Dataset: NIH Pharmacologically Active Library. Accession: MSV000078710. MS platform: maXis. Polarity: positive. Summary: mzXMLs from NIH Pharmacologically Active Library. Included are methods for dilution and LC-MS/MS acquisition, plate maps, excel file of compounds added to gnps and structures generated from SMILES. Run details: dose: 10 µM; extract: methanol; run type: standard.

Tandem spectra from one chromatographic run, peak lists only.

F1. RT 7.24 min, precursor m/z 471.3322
- dominant (above 30% of base peak): 471.3266 / 246.1014 / 258.1897 / 215.1194 / 368.3477 / 135.1114 / 426.2435 / 262.2512 / 339.1834 / 327.2306 / 469.2959 / 126.9647 / 316.1854 / 469.3127

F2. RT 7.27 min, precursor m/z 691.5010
- dominant (above 30% of base peak): 553.3917 / 240.9115 / 245.0877 / 667.7554 / 356.3152 / 177.0476 / 248.1007 / 76.9967 / 689.6158 / 297.1360 / 312.8497 / 371.2106 / 460.0674 / 689.5048

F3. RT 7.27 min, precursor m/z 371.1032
- dominant (above 30% of base peak): 266.9972 / 250.9699 / 364.2716 / 281.0457 / 193.2087 / 268.9756 / 137.1038 / 119.0778 / 356.2880 / 330.0992 / 174.0912 / 309.1396 / 368.4117 / 345.2033

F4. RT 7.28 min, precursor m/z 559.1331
- dominant (above 30% of base peak): 559.1299 / 217.1120 / 133.0647 / 145.0774 / 202.9990 / 233.1526 / 330.1172 / 282.0508 / 95.0834 / 310.2954 / 257.0012 / 285.0179 / 299.0706 / 225.0459

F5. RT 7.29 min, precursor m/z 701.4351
- dominant (above 30% of base peak): 173.0841 / 645.3610 / 452.7831 / 119.0842 / 333.3326 / 203.0869 / 226.9489 / 343.2607 / 629.3726 / 699.9022 / 245.1561 / 340.3940 / 656.5336 / 141.0068

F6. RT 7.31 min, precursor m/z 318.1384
- dominant (above 30% of base peak): 141.0193 / 114.0090
- intermediate (5-30%): 143.0185 / 178.1225 / 133.1012 / 161.0951 / 142.0287 / 116.0060 / 120.0711 / 107.0830 / 140.8934 / 105.0673 / 255.1633 / 144.0212

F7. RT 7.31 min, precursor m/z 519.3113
- dominant (above 30% of base peak): 519.3042 / 517.3629 / 436.2290 / 236.9119 / 211.0806
- intermediate (5-30%): 445.2967 / 142.0748 / 325.2244 / 159.0191 / 404.2059 / 481.3502 / 175.1194 / 479.2656 / 184.8853

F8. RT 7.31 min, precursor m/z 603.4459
- dominant (above 30% of base peak): 603.4416
- intermediate (5-30%): 517.3685 / 251.0941 / 93.0295 / 145.0606 / 428.1932 / 296.8065 / 68.9009 / 524.0029 / 150.0849 / 222.9131 / 513.1791 / 129.9899 / 535.3862

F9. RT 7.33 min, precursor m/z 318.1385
- dominant (above 30% of base peak): 141.0186 / 143.0194
- intermediate (5-30%): 133.0983 / 169.0827 / 78.8910 / 114.0135 / 136.1011 / 120.0831 / 64.8900 / 76.0877 / 214.1105 / 161.0971 / 161.9871 / 234.9889

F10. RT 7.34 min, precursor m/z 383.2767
- dominant (above 30% of base peak): 383.2804 / 327.1584 / 340.1477 / 380.3314 / 107.0872 / 291.1518 / 145.1038 / 317.1877
- intermediate (5-30%): 252.1487 / 308.2303 / 327.1908 / 149.0868 / 163.1316 / 220.1698

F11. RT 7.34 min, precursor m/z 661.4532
- dominant (above 30% of base peak): 661.4468
- intermediate (5-30%): 440.2040 / 496.2682 / 217.1090 / 255.0585 / 298.9157 / 594.3027 / 383.1359 / 157.1073 / 278.1202 / 269.0930 / 155.0534 / 389.2537 / 551.3107

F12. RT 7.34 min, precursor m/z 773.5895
- dominant (above 30% of base peak): 219.1737 / 226.9417 / 98.0998 / 298.2003 / 391.8290 / 117.1008 / 771.4861 / 115.0721 / 176.9813 / 272.2103 / 351.7424 / 250.1769 / 283.8051
- intermediate (5-30%): 303.1772

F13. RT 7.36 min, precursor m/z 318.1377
- dominant (above 30% of base peak): 141.0197 / 143.0189 / 114.0104
- intermediate (5-30%): 161.0915 / 105.0660 / 142.0233 / 116.0078 / 123.0685 / 216.1366 / 135.1076 / 120.0842 / 148.1091 / 84.9136 / 86.9970

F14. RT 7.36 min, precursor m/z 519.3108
- dominant (above 30% of base peak): 519.3088 / 516.3843
- intermediate (5-30%): 243.1310 / 516.2591 / 463.2552 / 187.1510 / 517.3672 / 235.2454 / 227.1170 / 262.1545 / 236.1070 / 379.0207 / 353.6901 / 134.1207

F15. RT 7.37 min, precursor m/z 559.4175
- dominant (above 30% of base peak): 301.2112 / 559.4200 / 517.3541
- intermediate (5-30%): 519.3507 / 109.0966 / 521.3867 / 234.0928 / 519.3330 / 280.2055 / 300.2870 / 310.8883 / 174.1280 / 473.3420 / 474.3330

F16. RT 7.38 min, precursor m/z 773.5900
- dominant (above 30% of base peak): 219.1734 / 773.5822
- intermediate (5-30%): 220.1772 / 203.1384 / 303.1762 / 509.3410 / 496.2936 / 249.1383 / 511.3524 / 510.3345
- minor (below 5%): 455.2972 / 162.1543 / 397.2375 / 164.0736

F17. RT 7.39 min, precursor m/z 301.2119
- dominant (above 30% of base peak): 212.2337 / 212.1491 / 198.1339 / 205.1686 / 275.7950 / 246.1170 / 245.1344 / 91.0456 / 242.1178 / 260.1314 / 171.1076 / 53.9892 / 241.0814 / 242.1983

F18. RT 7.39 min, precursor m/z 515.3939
- dominant (above 30% of base peak): 515.3919 / 257.2488 / 239.2343
- intermediate (5-30%): 123.1132 / 258.2453 / 103.0751 / 513.3953 / 461.2550 / 111.0826 / 381.7807 / 465.4623 / 229.1914 / 205.1943 / 217.8929

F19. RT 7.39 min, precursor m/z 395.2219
- dominant (above 30% of base peak): 174.9888 / 158.9921 / 170.9889 / 130.9958 / 140.9921 / 98.9634 / 128.0017 / 171.9971 / 152.9991 / 199.0010 / 199.0256 / 154.9766 / 184.9853 / 143.9849

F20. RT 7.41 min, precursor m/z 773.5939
- dominant (above 30% of base peak): 219.1721 / 773.5912 / 220.1748
- intermediate (5-30%): 496.2959 / 771.4728 / 510.3488 / 163.1085 / 305.1913 / 90.0682 / 399.2447 / 200.1505 / 771.5581 / 497.3418 / 121.1018

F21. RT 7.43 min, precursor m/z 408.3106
- dominant (above 30% of base peak): 178.1172 / 406.2536 / 167.2116 / 202.8715 / 150.0905 / 158.0994 / 244.1165 / 164.1093 / 208.1013 / 137.0802 / 250.1301 / 250.1750 / 221.1841 / 193.1451

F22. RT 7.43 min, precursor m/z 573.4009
- dominant (above 30% of base peak): 573.3998
- intermediate (5-30%): 257.2375 / 553.8590 / 537.3503 / 159.1196 / 137.1271 / 282.2784 / 525.5306 / 528.4138 / 68.1003 / 258.9546 / 459.3078 / 104.9619 / 111.1141

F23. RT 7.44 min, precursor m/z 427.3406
- dominant (above 30% of base peak): 427.3378
- intermediate (5-30%): 105.0660 / 193.1783 / 252.8731 / 107.0893 / 133.0762 / 410.2793 / 185.0549 / 424.3321 / 206.2077 / 289.1821 / 359.0293 / 183.1105 / 266.1529

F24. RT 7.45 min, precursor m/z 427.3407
- dominant (above 30% of base peak): 427.3379
- intermediate (5-30%): 425.2966 / 317.1878 / 124.1235 / 310.2955 / 243.2123 / 240.1724 / 384.1763 / 158.9640 / 164.1068 / 335.2105 / 219.2170 / 206.1991 / 207.0689

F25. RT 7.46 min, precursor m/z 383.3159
- dominant (above 30% of base peak): 383.3196 / 256.1596 / 203.1778 / 309.1886 / 93.0680 / 155.0113 / 157.0899 / 124.9431 / 175.1406 / 262.0708 / 296.1487
- intermediate (5-30%): 145.0799 / 208.1185 / 151.1475

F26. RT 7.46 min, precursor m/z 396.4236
- dominant (above 30% of base peak): 341.3643 / 191.1999 / 218.1309 / 344.0615 / 202.1379 / 147.1227 / 394.2204 / 254.1915 / 328.2323 / 181.8334 / 340.3488 / 175.0985 / 283.0279 / 344.9593

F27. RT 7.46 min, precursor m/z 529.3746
- dominant (above 30% of base peak): 529.3694 / 527.4234 / 133.0303 / 527.8282 / 120.0768 / 413.1224 / 486.2498 / 527.4899
- intermediate (5-30%): 250.1616 / 267.1409 / 344.2572 / 404.1781 / 510.4942 / 393.3120

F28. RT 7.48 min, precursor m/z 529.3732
- dominant (above 30% of base peak): 529.3696 / 395.3632 / 527.4058 / 527.4502
- intermediate (5-30%): 193.1561 / 248.0849 / 121.0996 / 131.0018 / 355.0763 / 483.8080 / 201.0949 / 366.8440 / 328.8021 / 207.0115

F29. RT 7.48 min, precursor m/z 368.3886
- dominant (above 30% of base peak): 368.3849 / 312.3219 / 144.1415 / 209.9371 / 242.1115 / 212.1404 / 130.1587 / 147.0789 / 310.2147 / 117.0534 / 147.1151 / 219.1786 / 275.1606 / 197.9573

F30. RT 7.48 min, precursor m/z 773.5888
- dominant (above 30% of base peak): 219.1708 / 773.5796
- intermediate (5-30%): 771.4666 / 114.9397 / 161.9339 / 437.1857 / 175.1379 / 343.1685 / 275.1573 / 307.1653 / 455.1919 / 437.2648 / 165.9810 / 137.0897

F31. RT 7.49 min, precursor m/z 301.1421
- dominant (above 30% of base peak): 246.1857 / 185.1155 / 230.1538 / 299.2083 / 231.1598 / 117.0749 / 198.1292 / 133.9870 / 244.1692 / 283.2387 / 284.2177
- intermediate (5-30%): 212.2418 / 122.0565 / 196.1106

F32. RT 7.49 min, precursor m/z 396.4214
- dominant (above 30% of base peak): 396.4171 / 340.3485
- intermediate (5-30%): 267.0336 / 109.0986 / 284.2942 / 248.9917 / 131.1681 / 144.0890 / 261.0984 / 286.0595 / 263.0543 / 305.0933 / 149.0917 / 265.0273

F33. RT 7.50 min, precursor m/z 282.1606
- dominant (above 30% of base peak): 120.0557 / 226.0954 / 107.0474 / 183.0651 / 180.0771 / 266.1312
- intermediate (5-30%): 154.0626 / 228.1048 / 167.0674 / 227.1000 / 196.0707 / 184.0674 / 223.1003 / 119.0828

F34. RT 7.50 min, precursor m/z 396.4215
- dominant (above 30% of base peak): 396.4159 / 130.1571
- intermediate (5-30%): 340.3494 / 283.0286 / 133.0647 / 265.0174 / 218.1866 / 158.1493 / 116.1099 / 163.1417 / 235.0865 / 184.9843 / 211.0951 / 266.8188

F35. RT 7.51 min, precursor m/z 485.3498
- dominant (above 30% of base peak): 429.2688 / 483.3774 / 389.9597 / 240.1920 / 253.2022 / 167.9845 / 185.0655 / 482.2785 / 283.2219 / 483.4665 / 169.9949 / 302.6783 / 483.0290 / 315.1950

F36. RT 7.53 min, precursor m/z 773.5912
- dominant (above 30% of base peak): 773.5799 / 219.1722 / 163.1060
- intermediate (5-30%): 303.1944 / 358.7423 / 107.9601 / 598.0201 / 373.2416 / 669.6179 / 510.3224 / 113.0589 / 193.0785 / 229.9813 / 303.1703

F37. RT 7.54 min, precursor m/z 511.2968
- dominant (above 30% of base peak): 511.2907
- intermediate (5-30%): 509.3774 / 229.1602 / 509.4121 / 184.8840 / 245.1060 / 142.9419 / 115.0720 / 158.9638 / 379.2023 / 505.0366 / 161.0181 / 469.3620 / 339.3003

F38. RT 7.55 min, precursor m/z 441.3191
- dominant (above 30% of base peak): 441.3146
- intermediate (5-30%): 144.8376 / 244.0446 / 257.7705 / 61.9717 / 155.0408 / 369.2225 / 383.2712 / 403.2577 / 77.9813 / 236.1373 / 334.2633 / 353.1807 / 300.1797

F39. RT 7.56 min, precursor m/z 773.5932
- dominant (above 30% of base peak): 219.1742 / 220.1771
- intermediate (5-30%): 771.5729 / 372.3038 / 139.9428 / 471.3373 / 655.8854 / 45.0387 / 221.1703 / 449.9495 / 735.4926 / 454.2620 / 657.4156 / 287.1611

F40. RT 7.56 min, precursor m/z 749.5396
- dominant (above 30% of base peak): 749.5313
- intermediate (5-30%): 446.7086 / 207.9775 / 711.3718 / 354.7985 / 746.1650 / 489.1062 / 649.4277 / 158.0541 / 247.8747 / 521.2450 / 391.3914 / 511.3002 / 627.5557

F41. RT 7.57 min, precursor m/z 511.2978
- dominant (above 30% of base peak): 511.2920 / 275.1131 / 229.1632
- intermediate (5-30%): 149.1305 / 120.0874 / 109.1048 / 331.1992 / 168.9068 / 473.3535 / 173.1341 / 189.1658 / 245.2309 / 97.0616 / 117.0728

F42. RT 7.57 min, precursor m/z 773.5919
- dominant (above 30% of base peak): 773.5810 / 219.1725
- intermediate (5-30%): 740.8197 / 385.2418 / 373.2456 / 384.8004 / 383.1779 / 193.1948 / 477.2937 / 749.4585 / 538.3284 / 382.1734 / 413.2718 / 190.0401

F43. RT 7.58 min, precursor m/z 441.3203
- dominant (above 30% of base peak): 428.3785 / 175.0193 / 203.7881 / 183.0457 / 150.0922 / 390.8603 / 175.1086 / 198.9892 / 384.2306 / 399.2590 / 298.2656 / 174.0884 / 246.0919 / 286.7972

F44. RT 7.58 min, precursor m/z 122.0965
- dominant (above 30% of base peak): 106.0642 / 122.0944 / 107.0693 / 106.9842 / 92.0492

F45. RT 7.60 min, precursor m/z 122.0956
- dominant (above 30% of base peak): 122.0939 / 107.0701 / 106.0648
- intermediate (5-30%): 108.0678 / 93.0545

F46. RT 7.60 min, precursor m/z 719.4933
- dominant (above 30% of base peak): 719.4865
- intermediate (5-30%): 519.2598 / 670.9633 / 90.8804 / 717.6281 / 310.9198 / 676.5482 / 222.9309 / 309.2164 / 517.0234 / 520.2529 / 177.1190 / 332.2216 / 493.3283

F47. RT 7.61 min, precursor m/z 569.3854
- dominant (above 30% of base peak): 569.3781 / 567.2322 / 526.3994 / 567.3528 / 135.1183
- intermediate (5-30%): 538.2731 / 566.3445 / 327.2232 / 401.2230 / 532.3510 / 416.7874 / 114.0847 / 153.1558 / 203.8734

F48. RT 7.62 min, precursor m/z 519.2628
- dominant (above 30% of base peak): 479.2647 / 519.2598
- intermediate (5-30%): 480.2709 / 251.1381 / 401.2123 / 339.1906 / 251.0594 / 481.2629 / 423.2035 / 353.1660 / 517.4269 / 307.1248 / 289.0903 / 516.1954

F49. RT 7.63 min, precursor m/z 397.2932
- dominant (above 30% of base peak): 229.1371 / 180.1329 / 340.3638 / 184.1056 / 385.0543 / 205.1656 / 196.1133 / 341.3752 / 93.0890 / 203.2429 / 240.1334 / 269.0244 / 397.2933 / 163.1493

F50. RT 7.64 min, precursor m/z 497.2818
- dominant (above 30% of base peak): 497.2775 / 441.2125
- intermediate (5-30%): 442.2140 / 385.1454 / 252.0508 / 495.2622 / 453.7410 / 467.3450 / 291.1078 / 229.1974 / 239.1691 / 240.8775 / 247.1423 / 470.3274

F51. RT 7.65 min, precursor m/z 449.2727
- dominant (above 30% of base peak): 449.2748 / 447.2619 / 296.1212 / 210.0756 / 447.2962 / 295.1356 / 409.2495 / 54.0478 / 303.1184
- intermediate (5-30%): 214.1222 / 185.1144 / 194.1588 / 196.1023 / 111.1183

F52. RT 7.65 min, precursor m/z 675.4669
- dominant (above 30% of base peak): 675.4727
- intermediate (5-30%): 672.4337 / 519.2548 / 202.1718 / 285.1346 / 368.2675 / 137.0944 / 133.0861 / 260.1699 / 633.3387 / 464.3465 / 381.2365 / 399.1320 / 285.1884

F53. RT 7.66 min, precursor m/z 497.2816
- dominant (above 30% of base peak): 497.2794 / 441.2127
- intermediate (5-30%): 495.2584 / 442.2231 / 235.0470 / 425.3211 / 205.1230 / 123.1144 / 385.1564 / 184.8897 / 238.1576 / 325.8064 / 98.9870 / 151.1622

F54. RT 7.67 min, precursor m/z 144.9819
- dominant (above 30% of base peak): 131.9581 / 121.9638 / 133.9571 / 118.0613
- intermediate (5-30%): 103.9518 / 123.9617 / 104.1275

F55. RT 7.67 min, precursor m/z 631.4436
- dominant (above 30% of base peak): 629.4180 / 184.8897 / 628.7739 / 316.0404 / 394.7305 / 207.0298 / 352.3028 / 172.1245 / 131.0862 / 519.2601 / 497.2834 / 629.8075 / 203.1778 / 382.2710

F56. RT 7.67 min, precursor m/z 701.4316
- dominant (above 30% of base peak): 645.3720 / 646.3588 / 589.3022 / 699.4717 / 188.0807 / 590.2925 / 197.0009 / 250.1553 / 698.4250 / 216.0781 / 374.9514 / 482.2642 / 497.2847 / 225.1954

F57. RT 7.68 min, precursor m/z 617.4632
- dominant (above 30% of base peak): 617.4624 / 615.4028 / 118.1175 / 497.2818 / 509.3226 / 497.3346 / 264.0756 / 400.1507 / 615.4446 / 503.3212 / 97.0480 / 346.9103 / 519.2456 / 251.0880

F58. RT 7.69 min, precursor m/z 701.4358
- dominant (above 30% of base peak): 645.3712 / 589.3152 / 646.3731 / 187.0694 / 481.2375 / 228.1501 / 701.4380 / 647.3906 / 698.4634 / 583.8829 / 699.3985 / 166.0991 / 176.1404 / 527.3483

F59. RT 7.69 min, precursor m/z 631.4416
- dominant (above 30% of base peak): 631.4321 / 238.1514 / 479.3052 / 133.0877
- intermediate (5-30%): 357.0627 / 429.2816 / 495.3732 / 629.1932 / 159.0845 / 193.1120 / 447.2480 / 299.0515 / 208.0318 / 266.9951

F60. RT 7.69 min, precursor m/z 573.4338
- dominant (above 30% of base peak): 573.4399
- intermediate (5-30%): 571.4948 / 240.9640 / 133.9778 / 570.3777 / 554.5010 / 124.1213 / 111.1059 / 397.9559 / 571.5433 / 301.1810 / 337.1813 / 351.2463 / 217.2059
